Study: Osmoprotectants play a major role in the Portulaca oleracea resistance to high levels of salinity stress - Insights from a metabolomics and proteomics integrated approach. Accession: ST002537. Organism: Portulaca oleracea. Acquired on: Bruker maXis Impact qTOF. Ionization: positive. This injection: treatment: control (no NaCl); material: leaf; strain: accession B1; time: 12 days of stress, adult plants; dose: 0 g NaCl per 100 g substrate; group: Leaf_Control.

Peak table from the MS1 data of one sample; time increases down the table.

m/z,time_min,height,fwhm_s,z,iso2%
1071.271,7.19,8.1e2,3,-,-
838.600,7.19,9.0e2,15,-,-
664.466,7.20,1.2e3,54,-,-
809.579,7.20,9.4e2,27,-,-
662.149,7.21,1.3e3,5,-,-
1010.734,7.21,9.0e2,4,-,-
797.245,7.21,8.5e2,9,-,-
914.000,7.21,8.0e2,11,-,-
836.275,7.22,1.3e3,32,-,-
777.896,7.22,8.9e2,5,-,-
549.407,7.23,1.1e3,17,-,-
959.966,7.23,9.3e2,24,-,-
1042.248,7.23,8.5e2,30,-,-
780.558,7.24,1.1e3,15,-,-
925.763,7.24,8.6e2,20,-,-
324.153,7.24,9.6e2,13,-,-
681.160,7.24,8.4e2,4,-,-
810.081,7.25,1.0e3,20,-,-
315.157,7.25,9.9e2,18,-,-
684.204,7.25,9.7e2,6,-,-
430.913,7.25,9.0e2,5,-,-
661.814,7.25,9.0e2,4,-,-
300.930,7.25,8.8e2,18,-,-
760.221,7.26,8.4e2,9,-,-
879.821,7.26,8.2e2,4,-,-
1129.312,7.27,8.6e2,4,-,-
304.897,7.28,1.4e3,38,-,-
722.516,7.28,8.4e2,6,-,-
550.630,7.28,8.2e2,13,-,-
505.854,7.28,1.2e3,12,-,-
855.957,7.28,1.1e3,14,-,-
983.706,7.28,9.5e2,23,-,-
306.894,7.28,9.0e2,8,-,-
781.061,7.28,8.7e2,6,-,-
739.874,7.29,9.1e2,5,-,-
642.804,7.29,8.9e2,13,-,-
473.829,7.30,1.2e3,15,-,-
797.915,7.30,1.1e3,25,-,-
925.664,7.31,9.6e2,69,2,-
406.330,7.31,9.5e2,13,-,-
904.834,7.32,1.2e3,30,-,-
306.894,7.32,9.0e2,8,-,-
904.568,7.32,8.7e2,10,-,-
900.752,7.32,8.4e2,5,-,-
701.179,7.32,8.1e2,5,-,-
411.398,7.32,8.0e2,8,-,-
489.807,7.33,1.6e3,14,-,-
571.388,7.33,9.5e2,6,-,-
903.566,7.34,1.1e3,14,-,-
952.360,7.34,9.5e2,10,-,-
325.201,7.34,8.6e2,9,-,-
777.896,7.36,8.0e2,4,-,-
952.695,7.38,9.2e2,6,-,-
678.619,7.38,8.2e2,4,-,-
449.356,7.38,9.6e2,17,-,-
780.559,7.38,8.0e2,9,-,-
867.622,7.39,1.1e3,31,-,-
558.250,7.39,9.4e2,2,-,-
297.878,7.39,8.5e2,8,-,-
354.285,7.39,8.0e2,8,-,-
875.305,7.40,1.0e3,5,-,-
635.501,7.40,9.8e2,9,-,-
751.540,7.43,8.8e2,13,-,-
1012.727,7.43,8.4e2,34,-,-
868.680,7.43,1.9e3,18,1,-
495.833,7.43,9.4e2,17,-,-
836.611,7.43,8.0e2,3,-,-
984.209,7.44,1.1e3,30,-,-
700.509,7.44,9.3e2,9,-,-
913.666,7.45,8.6e2,3,-,-
308.194,7.46,1.1e3,2,-,-
878.519,7.46,9.1e2,10,-,-
739.204,7.48,9.2e2,19,-,-
1041.746,7.48,1.2e3,3,1,-
856.725,7.48,8.4e2,5,-,-
778.567,7.48,8.2e2,5,-,-
471.795,7.49,1.7e3,5,-,-
867.621,7.49,9.3e2,16,2,-
1070.766,7.51,9.3e2,9,-,-
371.102,7.51,8.6e2,4,-,-
720.191,7.51,8.4e2,10,3,-
879.711,7.52,1.0e3,8,-,-
461.364,7.52,9.2e2,38,-,-
777.898,7.52,9.0e2,22,-,-
879.522,7.53,1.0e3,10,-,-
833.244,7.53,8.7e2,4,-,-
797.245,7.53,8.6e2,5,-,-
878.707,7.53,1.1e3,14,-,-
856.683,7.54,9.8e2,2,-,-
661.817,7.54,8.9e2,7,3,-
345.136,7.54,8.9e2,5,-,-
415.435,7.55,1.5e3,8,-,-
338.386,7.55,1.4e3,12,-,-
700.844,7.55,1.3e3,61,-,-
778.233,7.55,9.0e2,26,-,-
429.374,7.55,8.9e2,6,-,-
913.665,7.55,8.5e2,19,-,-
435.361,7.56,1.5e3,13,-,-
879.020,7.56,1.4e3,9,1,-
345.133,7.57,1.0e3,6,-,-
